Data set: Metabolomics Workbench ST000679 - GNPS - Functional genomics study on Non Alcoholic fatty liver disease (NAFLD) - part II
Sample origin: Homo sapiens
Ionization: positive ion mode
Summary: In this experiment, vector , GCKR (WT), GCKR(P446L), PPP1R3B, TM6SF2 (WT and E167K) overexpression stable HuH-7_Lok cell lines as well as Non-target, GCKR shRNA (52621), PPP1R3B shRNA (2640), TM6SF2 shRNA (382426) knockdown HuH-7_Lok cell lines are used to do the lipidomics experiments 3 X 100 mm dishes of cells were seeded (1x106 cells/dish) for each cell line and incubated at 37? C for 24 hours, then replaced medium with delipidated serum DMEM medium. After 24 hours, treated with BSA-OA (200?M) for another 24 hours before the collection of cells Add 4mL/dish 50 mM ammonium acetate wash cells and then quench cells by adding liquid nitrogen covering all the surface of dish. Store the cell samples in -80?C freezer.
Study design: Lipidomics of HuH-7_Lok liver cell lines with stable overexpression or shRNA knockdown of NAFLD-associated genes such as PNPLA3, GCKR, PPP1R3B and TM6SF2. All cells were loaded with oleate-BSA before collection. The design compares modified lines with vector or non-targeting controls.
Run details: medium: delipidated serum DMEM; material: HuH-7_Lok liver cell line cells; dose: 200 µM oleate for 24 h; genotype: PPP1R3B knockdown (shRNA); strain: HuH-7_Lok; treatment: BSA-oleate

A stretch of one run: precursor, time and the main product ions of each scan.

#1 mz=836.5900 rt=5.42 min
strong (>30%): 651.5258 778.5367
medium (5-30%): 184.0735 494.4915 512.5043 649.5135 650.5288
weak (<5%): 576.5034 705.5297

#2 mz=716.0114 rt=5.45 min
strong (>30%): 184.0740 716.0149
medium (5-30%): 476.3277 656.4411 704.5333 705.5171 705.5467
weak (<5%): 450.2900 488.4735 506.4930 506.5200 517.4868 531.4338 544.4460 657.4476 667.4366 668.4369 686.4844 686.5109 697.5222 708.5260

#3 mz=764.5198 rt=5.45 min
strong (>30%): 575.5046 706.5314
medium (5-30%): 184.0730 705.5263 747.5211
weak (<5%): 339.2898 623.5103

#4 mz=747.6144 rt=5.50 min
strong (>30%): 184.0728 575.5043 689.5573
medium (5-30%): 301.1402 469.3315 730.5477
weak (<5%): 729.5778

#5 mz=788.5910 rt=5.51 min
strong (>30%): 730.5388
medium (5-30%): 184.0731 788.5906

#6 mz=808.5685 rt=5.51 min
strong (>30%): 808.5635
medium (5-30%): 184.0730 623.5016
weak (<5%): 185.0753 186.0785 222.0892 262.0459 341.1235 354.1332 425.2043 466.2559 537.3530 550.3419 606.4053 621.4276 621.4592 649.4343 649.4965 650.4256 650.4635 667.4463 667.5247 678.4763 726.5289 749.5417 762.5440 790.5687 805.9783

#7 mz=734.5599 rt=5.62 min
strong (>30%): 734.5534
medium (5-30%): 184.0714 549.4869
weak (<5%): 164.0063 185.0760 186.0751 187.0809 313.2727 593.4531 593.4885 691.4418 716.5310 716.5751 731.5261 732.1940

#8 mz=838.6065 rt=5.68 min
strong (>30%): 780.5546 838.6016
medium (5-30%): 184.0731
weak (<5%): 653.5416 697.5081

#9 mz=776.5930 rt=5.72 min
strong (>30%): 339.2890 340.2921 718.5367
medium (5-30%): 184.0724
weak (<5%): 604.5394 758.5423

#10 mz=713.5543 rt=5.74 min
strong (>30%): 572.4725 713.5496
medium (5-30%): 530.4904 654.4833
weak (<5%): 146.9803 285.2461 286.2476 508.4966 571.4704 571.4897 711.3024

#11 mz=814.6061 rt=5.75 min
strong (>30%): 756.5544 814.6059
medium (5-30%): 184.0728

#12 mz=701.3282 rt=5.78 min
strong (>30%): 184.0743 560.4688
medium (5-30%): 559.4551
weak (<5%): 285.2357 299.2495 300.2636 683.5505

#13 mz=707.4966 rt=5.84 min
strong (>30%): 184.0726 185.0755
medium (5-30%): 124.9998 705.2822
weak (<5%): 86.0975

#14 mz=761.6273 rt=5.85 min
strong (>30%): 703.5741
medium (5-30%): 184.0727
weak (<5%): 576.5054 620.4702

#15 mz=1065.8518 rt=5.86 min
strong (>30%): 703.5758 725.5496 1065.8453
medium (5-30%): 184.0740 520.4951 666.4869 704.5643 706.5309 707.5235 718.5366 725.5966 726.5395
weak (<5%): 719.5420 722.5247 725.5023

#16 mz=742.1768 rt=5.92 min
strong (>30%): 184.0741 311.2538 599.5080 600.4958 600.5205 601.4846 601.5195 706.5194 728.5163 729.5185 730.5548 732.5432
medium (5-30%): 86.1010 146.9829 185.0767 309.2432 523.4815 545.4565 573.4600 599.4764 682.4570 683.4510 706.5502 706.5660 728.4873 728.5345 730.5031 731.5617

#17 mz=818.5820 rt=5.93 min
strong (>30%): 184.0727 339.2875 365.3036 801.5668
medium (5-30%): 760.5897 765.5353 783.5552
weak (<5%): 760.5579 806.5690

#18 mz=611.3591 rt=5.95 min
strong (>30%): 499.2400 555.3010
medium (5-30%): 339.2944 349.1343 387.1068 443.1849 576.5209 593.4912
weak (<5%): 121.1052 293.0706 311.2672 575.4584 575.4966

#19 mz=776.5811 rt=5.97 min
strong (>30%): 635.5037 776.5724
medium (5-30%): 184.0732 591.5405 718.5409
weak (<5%): 577.5109 718.5923 732.5431 732.5720 756.5490

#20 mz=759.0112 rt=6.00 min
strong (>30%): 184.0728
medium (5-30%): 185.0758 186.0761 759.0050
weak (<5%): 86.0967 124.9984 478.3367 617.5085

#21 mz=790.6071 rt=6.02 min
strong (>30%): 732.5530
medium (5-30%): 184.0728 790.6075
weak (<5%): 369.3505

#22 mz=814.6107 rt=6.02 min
strong (>30%): 629.5419 756.5547
medium (5-30%): 184.0721 342.3083 627.5347 628.5380
weak (<5%): 341.3027 343.3102 673.5043 754.5377

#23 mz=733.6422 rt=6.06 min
strong (>30%): 184.0724 185.0750
medium (5-30%): 124.9997 731.2153
weak (<5%): 86.0977 497.3415 550.4875

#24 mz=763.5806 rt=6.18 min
strong (>30%): 763.5854
medium (5-30%): 184.0723 578.5210 623.4995
weak (<5%): 185.0757 186.0764 187.0788 188.0812 341.3087 575.5160 577.5194 591.5292 622.4850 722.5486 746.5699 758.5637 761.1545

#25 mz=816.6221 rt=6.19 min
strong (>30%): 758.5679
medium (5-30%): 184.0724 816.6162
weak (<5%): 675.5248

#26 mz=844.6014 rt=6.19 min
strong (>30%): 184.0719 339.2872 391.3184 628.5392 827.5768
medium (5-30%): 363.2906 365.3004 367.3190 759.5725 761.5834 786.5847 809.5714
weak (<5%): 337.2778 365.3176 389.3157 393.3352 504.3363 627.5446 655.5547 758.5603 786.6148 791.5554 809.5287

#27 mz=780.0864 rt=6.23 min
strong (>30%): 597.4849 721.4757
medium (5-30%): 146.9807 184.0726 575.5030 591.5363 721.5564 758.5690 759.5518 759.5855 760.5779

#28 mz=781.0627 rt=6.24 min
strong (>30%): 597.4817 598.4843 721.4767 722.4815
medium (5-30%): 146.9805 184.0716 575.5035 576.4978 591.5342 592.5399 758.5696 759.5704 760.5728
weak (<5%): 576.5176

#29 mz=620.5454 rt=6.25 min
strong (>30%): 585.5101 620.5438
medium (5-30%): 313.2743 445.3486 603.5296
weak (<5%): 133.0855 141.1658 283.2650

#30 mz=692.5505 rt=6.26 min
strong (>30%): 551.4944 692.5519
medium (5-30%): 184.0729 549.4855 550.4907 577.5172

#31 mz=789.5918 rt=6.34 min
strong (>30%): 649.5153 789.5985
medium (5-30%): 184.0717 604.5390
weak (<5%): 185.0752 186.0770 187.0795 603.5280 648.5163

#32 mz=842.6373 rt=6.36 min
strong (>30%): 784.5853
medium (5-30%): 184.0727 842.6349

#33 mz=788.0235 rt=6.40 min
strong (>30%): 184.0735 185.0762
medium (5-30%): 186.0775 603.5420 647.5006
weak (<5%): 124.9997 187.0805 745.4872 772.5761 773.5773 785.0820

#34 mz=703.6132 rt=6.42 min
strong (>30%): 184.0721 523.5255 541.5370
medium (5-30%): 522.5240 540.5341
weak (<5%): 256.2636 266.2822 267.2878 284.2953 285.2982 303.3085 505.5131 685.5759

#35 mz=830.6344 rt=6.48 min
strong (>30%): 772.5836
medium (5-30%): 184.0732 647.5029 771.4839
weak (<5%): 602.5250 734.5649 743.5378

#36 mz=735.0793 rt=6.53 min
strong (>30%): 184.0728
medium (5-30%): 124.9999 185.0752
weak (<5%): 86.0976 496.3396 732.2229

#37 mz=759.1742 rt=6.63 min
strong (>30%): 184.0738
medium (5-30%): 185.0805
weak (<5%): 86.0967 124.9981 186.0798

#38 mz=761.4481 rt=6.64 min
strong (>30%): 184.0724 185.0746
medium (5-30%): 124.9997 184.8566 184.9611 759.1578
weak (<5%): 86.0976 166.0622 496.3378 497.3418 505.3460 523.3555 578.5201

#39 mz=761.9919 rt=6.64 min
strong (>30%): 184.0726 185.0755
medium (5-30%): 125.0000 759.1578
weak (<5%): 86.0978 186.0771

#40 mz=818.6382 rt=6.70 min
strong (>30%): 677.5462 760.5845
medium (5-30%): 184.0727 633.5712 810.6045
weak (<5%): 339.2936 786.5951

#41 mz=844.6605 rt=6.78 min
strong (>30%): 786.6016
medium (5-30%): 184.0732 844.6516

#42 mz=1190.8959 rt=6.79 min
strong (>30%): 786.6010 787.6066 808.5795 809.5874 1190.8948
medium (5-30%): 184.0722 749.5034 774.6144 775.5992 788.6090 810.6022
weak (<5%): 504.3435 625.5129 774.5805 775.6307 796.5715 810.5764 810.6284 811.6103 833.5939 834.5803

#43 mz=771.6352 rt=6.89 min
strong (>30%): 630.5434
medium (5-30%): 184.0733 628.5380 629.5402
weak (<5%): 339.2877 340.2930 341.2978 342.3030 627.5320

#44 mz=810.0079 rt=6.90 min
strong (>30%): 184.0728
weak (<5%): 124.9997 791.6335

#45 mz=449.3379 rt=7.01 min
strong (>30%): 59.0638 449.3366
medium (5-30%): 432.2417
weak (<5%): 171.1546

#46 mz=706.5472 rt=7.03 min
strong (>30%): 565.5193 706.5405
medium (5-30%): 184.0738 361.2733 385.2731 689.5080
weak (<5%): 203.1828 269.2257 283.2652 287.2321 293.2316 311.2357 591.5338 671.5000

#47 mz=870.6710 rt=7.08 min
strong (>30%): 812.6143
medium (5-30%): 184.0726 729.5818

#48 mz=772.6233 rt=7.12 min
strong (>30%): 631.5579
medium (5-30%): 184.0732 629.5491 630.5533

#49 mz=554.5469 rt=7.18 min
strong (>30%): 265.2708 536.5305
medium (5-30%): 264.2679 266.2740 518.5236 554.5439
weak (<5%): 252.2654 253.2721 282.2773 283.2816 284.2847 534.5288

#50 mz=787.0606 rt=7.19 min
strong (>30%): 184.0724
medium (5-30%): 185.0745
weak (<5%): 124.9993 768.6561 784.1282

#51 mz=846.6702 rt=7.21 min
strong (>30%): 788.6143
medium (5-30%): 184.0724 846.6686
weak (<5%): 705.5797
